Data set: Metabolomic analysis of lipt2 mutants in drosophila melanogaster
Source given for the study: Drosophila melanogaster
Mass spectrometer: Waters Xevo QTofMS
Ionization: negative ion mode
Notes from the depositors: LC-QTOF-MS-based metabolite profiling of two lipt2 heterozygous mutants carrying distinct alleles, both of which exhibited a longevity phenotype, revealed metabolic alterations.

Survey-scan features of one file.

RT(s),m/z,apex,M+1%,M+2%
1011,203.948,5.9e1,-,-
1011,173.973,6.0e1,-,-
1011,159.958,3.7e1,-,-
1013,241.976,3.1e1,-,-
1013,212.940,3.1e1,-,-
1014,226.954,6.9e1,-,-
1014,168.946,5.6e1,-,-
1014,172.941,2.2e1,-,-
1014,110.942,2.0e1,-,-
1015,240.971,3.3e2,-,-
1015,242.967,2.0e2,-,-
1015,184.961,8.3e1,-,-
1015,168.948,5.8e1,-,-
1015,186.958,4.0e1,-,-
1015,124.958,3.1e1,-,-
1015,170.946,3.0e1,-,-
1015,368.890,2.0e1,-,-
1015,244.967,1.3e2,-,-
1015,182.964,1.3e2,-,-
1015,243.967,4.7e1,-,-
1015,212.936,4.4e1,-,-
1015,216.928,2.5e1,-,-
1015,172.946,2.0e1,-,-
1015,174.957,1.9e1,-,-
1016,154.932,2.6e1,-,-
1018,127.001,6.5e1,-,-
1020,188.970,2.0e1,-,-
1024,242.964,4.6e1,-,-
1027,156.990,2.5e1,-,-
1032,242.964,1.7e1,-,-
1035,188.969,1.7e1,-,-
1046,142.977,1.8e1,-,-
1058,202.988,3.9e1,-,-
1060,217.003,6.4e1,-,-
1087,202.985,3.2e1,-,-
1094,156.991,4.6e1,-,-
1104,119.037,2.4e1,-,-
1106,217.004,8.3e1,-,-
1107,202.989,3.0e1,-,-
1107,142.975,1.9e1,-,-
1117,119.035,2.6e1,-,-
1120,118.918,1.8e1,-,-
1123,127.001,5.5e1,-,-
1125,112.986,2.4e1,-,-
1128,202.987,3.2e1,-,-
1138,142.975,1.9e1,-,-
1139,202.990,2.9e1,-,-
1149,142.974,2.1e1,-,-
1149,240.968,1.8e1,-,-
1151,217.003,9.6e1,-,-
1153,119.032,2.9e1,-,-
1153,112.986,2.8e1,-,-
1154,217.006,7.6e1,-,-
1154,156.991,4.9e1,-,-
1155,119.037,2.1e1,-,-
1163,118.919,1.6e1,-,-
1164,202.988,3.4e1,-,-
1174,112.984,1.9e1,-,-
1186,202.985,2.9e1,-,-
1187,119.037,1.9e1,-,-
